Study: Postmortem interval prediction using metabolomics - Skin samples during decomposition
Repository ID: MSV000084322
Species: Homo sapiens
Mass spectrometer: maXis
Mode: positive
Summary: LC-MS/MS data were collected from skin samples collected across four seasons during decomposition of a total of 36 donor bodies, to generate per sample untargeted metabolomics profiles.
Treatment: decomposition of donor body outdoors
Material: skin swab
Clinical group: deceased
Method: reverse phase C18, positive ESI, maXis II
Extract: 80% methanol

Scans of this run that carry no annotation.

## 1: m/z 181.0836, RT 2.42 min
mz:95.9734 ab:219 / mz:131.9769 ab:224 / mz:135.0589 ab:369 / mz:152.0668 ab:299 / mz:159.9737 ab:176 / mz:163.0509 ab:273 / mz:163.0733 ab:999 / mz:165.0331 ab:315 / mz:179.0750 ab:299

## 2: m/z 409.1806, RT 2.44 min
mz:141.0477 ab:98 / mz:151.0684 ab:98 / mz:160.9900 ab:110 / mz:209.0659 ab:127 / mz:211.0818 ab:98 / mz:223.1322 ab:134 / mz:225.0981 ab:144 / mz:229.0414 ab:109 / mz:268.0859 ab:250 / mz:278.0364 ab:93 / mz:339.1977 ab:122 / mz:339.2316 ab:120 / mz:407.1910 ab:507 / mz:409.1849 ab:999

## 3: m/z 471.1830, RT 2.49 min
mz:155.0660 ab:184 / mz:160.0750 ab:184 / mz:187.1047 ab:181 / mz:196.0394 ab:192 / mz:233.0785 ab:999 / mz:243.0876 ab:181 / mz:261.0684 ab:325 / mz:261.1073 ab:512 / mz:262.1167 ab:184 / mz:281.1393 ab:252 / mz:283.1464 ab:391 / mz:301.1111 ab:291 / mz:469.1275 ab:198 / mz:469.2531 ab:187

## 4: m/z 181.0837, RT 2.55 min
mz:95.0880 ab:71 / mz:112.9926 ab:48 / mz:121.1071 ab:43 / mz:153.0403 ab:29 / mz:153.1170 ab:49 / mz:163.0772 ab:38 / mz:165.0820 ab:73 / mz:175.9904 ab:14 / mz:181.0815 ab:999

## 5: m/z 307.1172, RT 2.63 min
mz:86.0621 ab:98 / mz:150.0640 ab:134 / mz:159.0876 ab:128 / mz:163.9599 ab:122 / mz:189.0062 ab:189 / mz:197.1048 ab:110 / mz:226.9245 ab:122 / mz:235.1395 ab:155 / mz:247.0697 ab:96 / mz:249.0583 ab:98 / mz:249.1056 ab:100 / mz:273.1302 ab:98 / mz:283.0114 ab:124 / mz:307.1128 ab:999

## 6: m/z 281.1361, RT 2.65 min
mz:111.0807 ab:165 / mz:135.1098 ab:130 / mz:164.0744 ab:94 / mz:167.0622 ab:115 / mz:167.1148 ab:111 / mz:175.0932 ab:102 / mz:203.0699 ab:96 / mz:231.0537 ab:113 / mz:249.0663 ab:245 / mz:263.1311 ab:94 / mz:265.1089 ab:135 / mz:265.1404 ab:202 / mz:265.2467 ab:183 / mz:281.1354 ab:999

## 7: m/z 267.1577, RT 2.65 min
mz:95.0477 ab:170 / mz:99.0478 ab:154 / mz:99.0767 ab:197 / mz:105.0691 ab:159 / mz:113.0438 ab:145 / mz:124.0776 ab:136 / mz:167.1173 ab:175 / mz:230.8933 ab:134 / mz:231.0631 ab:136 / mz:231.1398 ab:200 / mz:233.1176 ab:134 / mz:249.1076 ab:999 / mz:249.1605 ab:175 / mz:265.1344 ab:141

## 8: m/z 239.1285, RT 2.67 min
mz:97.1026 ab:242 / mz:105.0347 ab:346 / mz:121.0256 ab:160 / mz:128.9638 ab:154 / mz:149.0930 ab:256 / mz:162.9517 ab:181 / mz:163.0727 ab:999 / mz:171.0911 ab:148 / mz:182.9892 ab:178 / mz:211.0888 ab:221 / mz:220.1395 ab:166 / mz:221.1577 ab:189 / mz:223.1359 ab:382 / mz:235.0918 ab:151

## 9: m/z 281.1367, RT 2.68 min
mz:93.0522 ab:67 / mz:99.1156 ab:80 / mz:121.0996 ab:84 / mz:153.1348 ab:59 / mz:193.1519 ab:76 / mz:226.0904 ab:73 / mz:231.0546 ab:94 / mz:238.2027 ab:63 / mz:247.0949 ab:72 / mz:265.1408 ab:76 / mz:265.2425 ab:65 / mz:279.0910 ab:77 / mz:279.1541 ab:68 / mz:281.1364 ab:999

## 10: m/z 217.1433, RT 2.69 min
mz:100.9916 ab:641 / mz:125.0982 ab:937 / mz:153.1130 ab:765 / mz:158.0803 ab:888 / mz:159.0274 ab:678 / mz:159.1137 ab:851 / mz:166.0641 ab:493 / mz:174.0831 ab:580 / mz:181.0950 ab:555 / mz:189.0936 ab:999 / mz:199.0613 ab:592 / mz:199.1341 ab:469 / mz:201.0972 ab:580 / mz:215.0281 ab:506

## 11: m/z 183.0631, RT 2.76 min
mz:99.0513 ab:78 / mz:105.0455 ab:42 / mz:123.0777 ab:88 / mz:124.0447 ab:39 / mz:125.0958 ab:54 / mz:137.0970 ab:65 / mz:141.9495 ab:37 / mz:151.1120 ab:49 / mz:159.9505 ab:29 / mz:165.0708 ab:39 / mz:165.0903 ab:65 / mz:177.9721 ab:36 / mz:183.0615 ab:999

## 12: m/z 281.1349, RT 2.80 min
mz:121.1036 ab:90 / mz:127.1067 ab:61 / mz:165.0893 ab:89 / mz:183.1034 ab:101 / mz:216.1177 ab:80 / mz:235.1831 ab:58 / mz:243.1695 ab:58 / mz:247.2366 ab:71 / mz:263.1364 ab:57 / mz:265.1349 ab:74 / mz:265.1814 ab:57 / mz:265.2472 ab:128 / mz:279.1215 ab:63 / mz:281.1350 ab:999

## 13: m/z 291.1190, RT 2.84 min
mz:107.0509 ab:113 / mz:123.1025 ab:143 / mz:138.0443 ab:111 / mz:163.0795 ab:165 / mz:165.0849 ab:135 / mz:165.1146 ab:111 / mz:198.0648 ab:111 / mz:244.0054 ab:139 / mz:251.1276 ab:163 / mz:257.1315 ab:161 / mz:272.1786 ab:153 / mz:275.0680 ab:111 / mz:289.1978 ab:165 / mz:291.1200 ab:999

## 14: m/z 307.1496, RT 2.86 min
mz:125.0275 ab:64 / mz:127.0628 ab:79 / mz:157.0579 ab:85 / mz:157.0972 ab:64 / mz:167.0700 ab:73 / mz:177.0255 ab:64 / mz:221.1126 ab:72 / mz:289.0974 ab:72 / mz:289.1656 ab:74 / mz:291.1754 ab:75 / mz:305.1104 ab:81 / mz:305.1421 ab:98 / mz:305.1983 ab:69 / mz:307.1467 ab:999

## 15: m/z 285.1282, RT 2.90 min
mz:109.0987 ab:20 / mz:110.1041 ab:40 / mz:111.0797 ab:46 / mz:125.0973 ab:24 / mz:153.1092 ab:23 / mz:237.0294 ab:21 / mz:251.1339 ab:27 / mz:265.1415 ab:67 / mz:266.1336 ab:34 / mz:267.1635 ab:25 / mz:268.1210 ab:24 / mz:283.1101 ab:32 / mz:283.1511 ab:142 / mz:285.1314 ab:999

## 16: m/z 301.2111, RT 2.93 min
mz:93.0490 ab:201 / mz:97.0715 ab:234 / mz:139.0784 ab:217 / mz:198.1913 ab:230 / mz:200.0830 ab:292 / mz:209.1515 ab:217 / mz:238.0583 ab:221 / mz:238.1813 ab:237 / mz:253.2370 ab:224 / mz:265.1339 ab:464 / mz:283.1346 ab:305 / mz:283.1866 ab:263 / mz:284.1888 ab:201 / mz:301.2085 ab:999

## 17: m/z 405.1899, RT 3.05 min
mz:123.0429 ab:329 / mz:163.0737 ab:333 / mz:167.0675 ab:999 / mz:177.0498 ab:408 / mz:179.0700 ab:605 / mz:185.1165 ab:421 / mz:191.1027 ab:324 / mz:193.0931 ab:596 / mz:215.1402 ab:329 / mz:355.1518 ab:315 / mz:369.1700 ab:337 / mz:387.1687 ab:394 / mz:388.1797 ab:491 / mz:405.1845 ab:535

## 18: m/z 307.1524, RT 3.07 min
mz:105.0328 ab:42 / mz:139.1092 ab:24 / mz:153.0400 ab:25 / mz:159.0785 ab:26 / mz:229.1062 ab:33 / mz:245.2209 ab:28 / mz:252.1508 ab:25 / mz:253.9922 ab:29 / mz:263.1841 ab:23 / mz:289.0985 ab:43 / mz:289.1492 ab:63 / mz:305.0867 ab:42 / mz:305.1405 ab:68 / mz:307.1483 ab:999

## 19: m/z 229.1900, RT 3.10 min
mz:99.0796 ab:30 / mz:103.0104 ab:27 / mz:103.0341 ab:26 / mz:109.0529 ab:26 / mz:165.0861 ab:45 / mz:173.1106 ab:51 / mz:176.0711 ab:27 / mz:179.0439 ab:27 / mz:189.1127 ab:70 / mz:201.0758 ab:29 / mz:211.1043 ab:31 / mz:211.1331 ab:27 / mz:212.1620 ab:31 / mz:229.1889 ab:999

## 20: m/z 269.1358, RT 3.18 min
mz:99.0386 ab:30 / mz:109.0871 ab:32 / mz:141.0681 ab:30 / mz:209.1221 ab:73 / mz:232.1413 ab:34 / mz:234.1926 ab:28 / mz:249.1022 ab:89 / mz:250.1404 ab:38 / mz:251.1211 ab:85 / mz:252.1328 ab:29 / mz:267.1232 ab:73 / mz:267.1598 ab:180 / mz:267.2062 ab:96 / mz:269.1361 ab:999

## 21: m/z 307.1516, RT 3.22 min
mz:97.0629 ab:107 / mz:105.0323 ab:78 / mz:126.1021 ab:71 / mz:148.0940 ab:58 / mz:161.1353 ab:61 / mz:163.1071 ab:67 / mz:163.1565 ab:66 / mz:179.1039 ab:70 / mz:189.1090 ab:57 / mz:243.0851 ab:76 / mz:291.2011 ab:70 / mz:305.1164 ab:64 / mz:305.1548 ab:59 / mz:307.1483 ab:999

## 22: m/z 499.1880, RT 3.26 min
mz:181.0529 ab:590 / mz:185.0496 ab:199 / mz:185.0831 ab:677 / mz:187.0818 ab:225 / mz:233.0692 ab:364 / mz:259.0446 ab:197 / mz:269.1745 ab:260 / mz:281.0363 ab:286 / mz:283.0261 ab:590 / mz:287.0974 ab:286 / mz:289.1154 ab:236 / mz:291.1245 ab:280 / mz:481.1272 ab:197 / mz:499.1882 ab:999

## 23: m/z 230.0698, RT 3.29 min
mz:105.0337 ab:999 / mz:106.0374 ab:147 / mz:149.0580 ab:205 / mz:150.0650 ab:445 / mz:160.9881 ab:147 / mz:163.0298 ab:141 / mz:178.9976 ab:135 / mz:197.0132 ab:435 / mz:207.0543 ab:166 / mz:211.1032 ab:145 / mz:212.1001 ab:167 / mz:215.0217 ab:527 / mz:225.0604 ab:139 / mz:230.0703 ab:683

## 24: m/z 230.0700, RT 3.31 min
mz:105.0338 ab:999 / mz:109.1052 ab:140 / mz:149.0572 ab:258 / mz:150.0625 ab:331 / mz:160.9916 ab:389 / mz:179.0023 ab:170 / mz:181.0338 ab:219 / mz:196.9845 ab:138 / mz:197.0129 ab:422 / mz:211.0849 ab:105 / mz:211.1364 ab:227 / mz:212.1013 ab:386 / mz:215.0240 ab:586 / mz:230.0697 ab:316

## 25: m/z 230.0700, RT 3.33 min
mz:105.0342 ab:737 / mz:115.0378 ab:494 / mz:121.1031 ab:417 / mz:149.0636 ab:540 / mz:149.0974 ab:335 / mz:150.0646 ab:999 / mz:153.1219 ab:319 / mz:167.1082 ab:299 / mz:185.1219 ab:556 / mz:189.1154 ab:355 / mz:195.1069 ab:530 / mz:197.0023 ab:335 / mz:212.1130 ab:360 / mz:213.0761 ab:360

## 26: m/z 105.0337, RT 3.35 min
mz:104.9731 ab:34 / mz:105.0089 ab:134 / mz:105.0348 ab:999 / mz:105.0725 ab:110

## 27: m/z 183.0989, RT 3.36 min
mz:85.0250 ab:54 / mz:97.0691 ab:99 / mz:123.0446 ab:117 / mz:123.1166 ab:66 / mz:137.0970 ab:89 / mz:137.1304 ab:58 / mz:147.1203 ab:67 / mz:161.1056 ab:120 / mz:165.0620 ab:74 / mz:165.0853 ab:86 / mz:165.1230 ab:63 / mz:172.0477 ab:51 / mz:179.1151 ab:74 / mz:183.0960 ab:999

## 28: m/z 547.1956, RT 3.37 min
mz:181.0498 ab:19 / mz:221.0866 ab:12 / mz:231.0928 ab:11 / mz:233.0780 ab:150 / mz:234.0823 ab:25 / mz:261.1197 ab:10 / mz:335.1741 ab:21 / mz:335.1964 ab:23 / mz:337.0018 ab:13 / mz:337.1041 ab:999 / mz:338.1117 ab:183 / mz:338.1790 ab:12 / mz:339.1122 ab:42

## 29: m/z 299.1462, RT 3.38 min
mz:99.0501 ab:347 / mz:109.0669 ab:470 / mz:119.0820 ab:262 / mz:139.0809 ab:300 / mz:141.0579 ab:368 / mz:226.0305 ab:250 / mz:241.1369 ab:284 / mz:263.1339 ab:385 / mz:263.1600 ab:334 / mz:279.1658 ab:322 / mz:281.1571 ab:364 / mz:283.1100 ab:305 / mz:283.1639 ab:402 / mz:299.1463 ab:999

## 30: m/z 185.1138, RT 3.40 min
mz:95.0477 ab:34 / mz:99.0894 ab:52 / mz:120.0890 ab:37 / mz:140.1181 ab:44 / mz:145.0974 ab:56 / mz:149.0748 ab:44 / mz:156.0902 ab:43 / mz:161.1018 ab:30 / mz:163.0224 ab:46 / mz:163.1026 ab:43 / mz:167.0958 ab:113 / mz:167.1454 ab:43 / mz:181.0007 ab:39 / mz:185.1161 ab:999

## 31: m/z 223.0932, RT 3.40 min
mz:95.0926 ab:98 / mz:99.0796 ab:86 / mz:123.1119 ab:82 / mz:135.0809 ab:145 / mz:143.0806 ab:79 / mz:149.0999 ab:78 / mz:162.1397 ab:102 / mz:165.0863 ab:86 / mz:170.0575 ab:81 / mz:176.1319 ab:67 / mz:179.1063 ab:63 / mz:202.0971 ab:79 / mz:207.1359 ab:89 / mz:223.0931 ab:999

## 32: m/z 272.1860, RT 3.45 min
mz:102.0551 ab:64 / mz:105.0271 ab:49 / mz:107.0409 ab:62 / mz:149.0612 ab:311 / mz:150.0515 ab:54 / mz:182.0540 ab:54 / mz:209.1209 ab:60 / mz:211.1070 ab:100 / mz:213.0850 ab:60 / mz:219.1787 ab:50 / mz:221.0650 ab:53 / mz:254.1740 ab:121 / mz:255.1258 ab:166 / mz:272.1870 ab:999

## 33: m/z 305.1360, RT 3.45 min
mz:101.0467 ab:98 / mz:155.1254 ab:104 / mz:179.0001 ab:89 / mz:181.1182 ab:97 / mz:197.0125 ab:91 / mz:223.0176 ab:94 / mz:225.0455 ab:123 / mz:254.0736 ab:102 / mz:269.1821 ab:121 / mz:283.0371 ab:104 / mz:285.1934 ab:95 / mz:303.1284 ab:149 / mz:303.2343 ab:133 / mz:305.1392 ab:999

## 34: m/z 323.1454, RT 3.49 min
mz:99.0161 ab:46 / mz:137.0874 ab:43 / mz:183.1463 ab:46 / mz:209.1045 ab:66 / mz:247.2476 ab:41 / mz:249.0773 ab:48 / mz:283.1227 ab:41 / mz:283.2611 ab:51 / mz:307.1385 ab:82 / mz:307.1913 ab:47 / mz:321.1651 ab:124 / mz:321.2339 ab:44 / mz:321.2617 ab:46 / mz:323.1493 ab:999

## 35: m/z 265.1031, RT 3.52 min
mz:97.0657 ab:83 / mz:113.0988 ab:54 / mz:137.1036 ab:67 / mz:173.0343 ab:65 / mz:186.1700 ab:63 / mz:196.9943 ab:67 / mz:207.1226 ab:50 / mz:211.0409 ab:58 / mz:219.1401 ab:52 / mz:245.1165 ab:59 / mz:249.1024 ab:52 / mz:249.1503 ab:99 / mz:263.1153 ab:52 / mz:265.1063 ab:999

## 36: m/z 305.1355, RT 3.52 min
mz:148.0670 ab:41 / mz:167.0284 ab:40 / mz:187.0343 ab:41 / mz:201.0605 ab:38 / mz:215.1830 ab:44 / mz:217.1127 ab:60 / mz:221.0655 ab:39 / mz:260.1308 ab:39 / mz:267.1688 ab:95 / mz:285.1870 ab:46 / mz:287.1660 ab:62 / mz:288.1744 ab:39 / mz:289.1950 ab:68 / mz:305.1361 ab:999

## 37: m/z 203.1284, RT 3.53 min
mz:98.1088 ab:68 / mz:139.1063 ab:143 / mz:140.0940 ab:70 / mz:140.1164 ab:110 / mz:143.1003 ab:40 / mz:159.0282 ab:48 / mz:179.0008 ab:52 / mz:184.1294 ab:54 / mz:185.1156 ab:150 / mz:187.1282 ab:103 / mz:188.1222 ab:47 / mz:191.0532 ab:35 / mz:193.0766 ab:57 / mz:203.1251 ab:999

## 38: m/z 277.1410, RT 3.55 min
mz:105.0280 ab:98 / mz:109.1012 ab:107 / mz:137.0960 ab:97 / mz:138.0595 ab:139 / mz:155.0973 ab:133 / mz:158.1036 ab:102 / mz:166.0329 ab:126 / mz:187.1048 ab:116 / mz:195.1467 ab:126 / mz:201.1073 ab:116 / mz:246.1179 ab:139 / mz:253.0848 ab:107 / mz:261.1113 ab:95 / mz:277.1416 ab:999

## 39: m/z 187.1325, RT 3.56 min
mz:83.0537 ab:66 / mz:95.0890 ab:53 / mz:123.1002 ab:105 / mz:123.1222 ab:192 / mz:124.1232 ab:57 / mz:133.0828 ab:48 / mz:140.1454 ab:78 / mz:144.1405 ab:53 / mz:163.1177 ab:117 / mz:168.0828 ab:52 / mz:169.1259 ab:82 / mz:170.1190 ab:60 / mz:182.1219 ab:55 / mz:187.1298 ab:999

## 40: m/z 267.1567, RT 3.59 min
mz:107.0641 ab:40 / mz:107.0816 ab:39 / mz:124.0493 ab:34 / mz:143.1086 ab:31 / mz:161.0163 ab:30 / mz:195.0943 ab:35 / mz:199.0662 ab:38 / mz:219.0891 ab:36 / mz:227.2144 ab:41 / mz:247.0829 ab:39 / mz:249.1434 ab:67 / mz:249.1909 ab:47 / mz:265.1059 ab:56 / mz:267.1559 ab:999

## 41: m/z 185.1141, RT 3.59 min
mz:85.0173 ab:72 / mz:98.0676 ab:129 / mz:109.0653 ab:79 / mz:127.0952 ab:138 / mz:140.0817 ab:159 / mz:146.9926 ab:129 / mz:150.0898 ab:85 / mz:161.1048 ab:47 / mz:163.1195 ab:157 / mz:167.0480 ab:106 / mz:181.0979 ab:83 / mz:181.1312 ab:225 / mz:185.1147 ab:999

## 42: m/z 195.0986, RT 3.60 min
mz:81.0374 ab:43 / mz:93.0687 ab:41 / mz:107.0861 ab:48 / mz:133.0767 ab:43 / mz:149.0842 ab:50 / mz:165.0669 ab:40 / mz:186.9532 ab:33 / mz:195.1017 ab:999

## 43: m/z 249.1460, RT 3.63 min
mz:91.0562 ab:53 / mz:93.0723 ab:44 / mz:99.0814 ab:32 / mz:178.1317 ab:55 / mz:209.0741 ab:30 / mz:209.1482 ab:33 / mz:214.1483 ab:50 / mz:215.0087 ab:39 / mz:219.0234 ab:43 / mz:223.2114 ab:24 / mz:231.0192 ab:40 / mz:231.1400 ab:29 / mz:233.1561 ab:38 / mz:249.1449 ab:999

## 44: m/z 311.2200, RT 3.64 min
mz:123.1166 ab:399 / mz:127.0743 ab:537 / mz:156.0853 ab:352 / mz:163.0756 ab:506 / mz:163.1052 ab:328 / mz:175.1140 ab:348 / mz:189.1071 ab:478 / mz:275.1993 ab:644 / mz:292.1646 ab:522 / mz:292.2163 ab:332 / mz:293.1917 ab:426 / mz:293.2203 ab:474 / mz:309.1600 ab:999 / mz:309.1983 ab:573

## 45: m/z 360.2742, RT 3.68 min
mz:133.1032 ab:46 / mz:155.1088 ab:78 / mz:163.0771 ab:419 / mz:164.0874 ab:149 / mz:174.1478 ab:112 / mz:246.0762 ab:49 / mz:246.1721 ab:305 / mz:248.1786 ab:51 / mz:252.1540 ab:50 / mz:291.1874 ab:49 / mz:299.0693 ab:54 / mz:301.1246 ab:50 / mz:358.2714 ab:55 / mz:360.2747 ab:999

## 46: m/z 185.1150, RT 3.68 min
mz:127.0976 ab:95 / mz:143.0948 ab:136 / mz:145.0850 ab:90 / mz:145.1079 ab:321 / mz:145.1287 ab:145 / mz:163.0791 ab:120 / mz:166.0900 ab:60 / mz:167.0605 ab:42 / mz:167.1097 ab:138 / mz:168.1150 ab:85 / mz:181.1274 ab:300 / mz:185.1131 ab:999

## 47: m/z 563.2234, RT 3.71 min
mz:119.0860 ab:63 / mz:181.0669 ab:42 / mz:189.1244 ab:65 / mz:249.1047 ab:285 / mz:267.0420 ab:46 / mz:337.1044 ab:999 / mz:338.1075 ab:194 / mz:351.1418 ab:43 / mz:351.2126 ab:59 / mz:353.2047 ab:64 / mz:355.0885 ab:44 / mz:365.1332 ab:121 / mz:365.1903 ab:49 / mz:561.2398 ab:49

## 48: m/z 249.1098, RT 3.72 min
mz:95.0799 ab:278 / mz:102.0810 ab:733 / mz:135.1146 ab:809 / mz:145.0999 ab:544 / mz:163.0951 ab:860 / mz:182.1161 ab:531 / mz:189.1083 ab:632 / mz:193.1109 ab:506 / mz:201.0825 ab:759 / mz:209.1115 ab:607 / mz:215.0112 ab:999 / mz:216.0083 ab:772 / mz:247.1366 ab:354

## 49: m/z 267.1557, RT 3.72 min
mz:170.0302 ab:49 / mz:170.0625 ab:57 / mz:185.0312 ab:52 / mz:190.1337 ab:48 / mz:225.1263 ab:57 / mz:231.1459 ab:51 / mz:239.0687 ab:41 / mz:247.1115 ab:53 / mz:248.1756 ab:50 / mz:249.0593 ab:42 / mz:249.1517 ab:39 / mz:250.1043 ab:44 / mz:265.1154 ab:51 / mz:267.1552 ab:999

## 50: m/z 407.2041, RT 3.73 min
mz:97.0663 ab:121 / mz:185.1180 ab:97 / mz:211.1180 ab:94 / mz:233.0005 ab:122 / mz:233.0797 ab:781 / mz:234.0118 ab:115 / mz:234.0672 ab:155 / mz:235.0835 ab:131 / mz:237.1431 ab:97 / mz:273.0896 ab:159 / mz:385.1904 ab:97 / mz:405.1765 ab:235 / mz:405.2394 ab:133 / mz:407.2049 ab:999

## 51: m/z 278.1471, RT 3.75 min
mz:105.0384 ab:337 / mz:116.1127 ab:426 / mz:136.1197 ab:376 / mz:155.1104 ab:713 / mz:157.0834 ab:359 / mz:165.0851 ab:348 / mz:177.1249 ab:421 / mz:183.1026 ab:354 / mz:247.0833 ab:999 / mz:259.1504 ab:348 / mz:259.1985 ab:573 / mz:261.0992 ab:612 / mz:265.0971 ab:466 / mz:278.1445 ab:814

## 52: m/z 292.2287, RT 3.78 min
mz:94.0212 ab:522 / mz:95.0868 ab:540 / mz:145.1094 ab:585 / mz:147.0780 ab:549 / mz:172.9955 ab:666 / mz:203.1223 ab:585 / mz:211.1546 ab:585 / mz:217.1506 ab:558 / mz:229.1374 ab:585 / mz:245.1889 ab:549 / mz:257.0672 ab:630 / mz:274.2173 ab:657 / mz:275.1671 ab:999 / mz:276.1255 ab:612

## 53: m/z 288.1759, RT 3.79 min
mz:93.0728 ab:41 / mz:96.0409 ab:35 / mz:97.0526 ab:38 / mz:105.0274 ab:32 / mz:113.0432 ab:38 / mz:138.0889 ab:47 / mz:174.1020 ab:36 / mz:211.1714 ab:68 / mz:229.1514 ab:47 / mz:251.0996 ab:40 / mz:269.0923 ab:35 / mz:269.1707 ab:111 / mz:271.1433 ab:38 / mz:288.1767 ab:999

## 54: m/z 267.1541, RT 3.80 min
mz:95.0501 ab:53 / mz:96.0507 ab:69 / mz:113.0547 ab:54 / mz:123.1138 ab:58 / mz:160.0467 ab:69 / mz:161.0964 ab:77 / mz:179.1055 ab:62 / mz:219.1863 ab:51 / mz:222.1024 ab:81 / mz:223.1209 ab:156 / mz:236.2293 ab:65 / mz:249.1248 ab:80 / mz:249.1418 ab:79 / mz:267.1567 ab:999

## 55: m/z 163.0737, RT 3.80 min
mz:105.0321 ab:935 / mz:107.0629 ab:999

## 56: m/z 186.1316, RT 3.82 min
mz:93.0651 ab:685 / mz:127.0805 ab:171 / mz:137.0179 ab:771 / mz:144.1428 ab:580 / mz:149.0474 ab:600 / mz:149.0937 ab:428 / mz:151.0339 ab:419 / mz:156.0625 ab:361 / mz:163.1088 ab:999 / mz:168.1445 ab:809 / mz:169.0916 ab:380 / mz:181.1336 ab:847

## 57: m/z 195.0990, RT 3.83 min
mz:85.0501 ab:86 / mz:97.0651 ab:82 / mz:151.1086 ab:182 / mz:161.0977 ab:82 / mz:163.0693 ab:98 / mz:177.0966 ab:121 / mz:177.1326 ab:80 / mz:185.0945 ab:157 / mz:195.0981 ab:999

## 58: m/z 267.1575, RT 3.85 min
mz:105.0474 ab:38 / mz:109.0990 ab:40 / mz:111.0429 ab:44 / mz:121.0679 ab:47 / mz:125.0521 ab:38 / mz:155.0864 ab:37 / mz:178.1434 ab:43 / mz:185.1297 ab:44 / mz:207.1198 ab:41 / mz:245.0538 ab:36 / mz:247.2270 ab:37 / mz:249.1438 ab:113 / mz:265.2577 ab:42 / mz:267.1550 ab:999

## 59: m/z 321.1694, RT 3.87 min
mz:97.1053 ab:642 / mz:157.0497 ab:605 / mz:169.1152 ab:495 / mz:175.1408 ab:458 / mz:177.1318 ab:614 / mz:185.0748 ab:550 / mz:239.1479 ab:706 / mz:269.2058 ab:834 / mz:303.1627 ab:779 / mz:305.1496 ab:486 / mz:308.2165 ab:504 / mz:319.1257 ab:568 / mz:319.1653 ab:999 / mz:319.2220 ab:953

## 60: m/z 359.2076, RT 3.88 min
mz:143.1079 ab:157 / mz:163.0180 ab:142 / mz:163.0530 ab:407 / mz:163.0782 ab:999 / mz:164.0795 ab:163 / mz:167.1084 ab:163 / mz:169.0603 ab:138 / mz:179.0921 ab:140 / mz:185.1176 ab:155 / mz:217.1019 ab:301 / mz:217.1994 ab:145 / mz:257.1777 ab:142 / mz:275.1673 ab:145 / mz:325.1949 ab:128
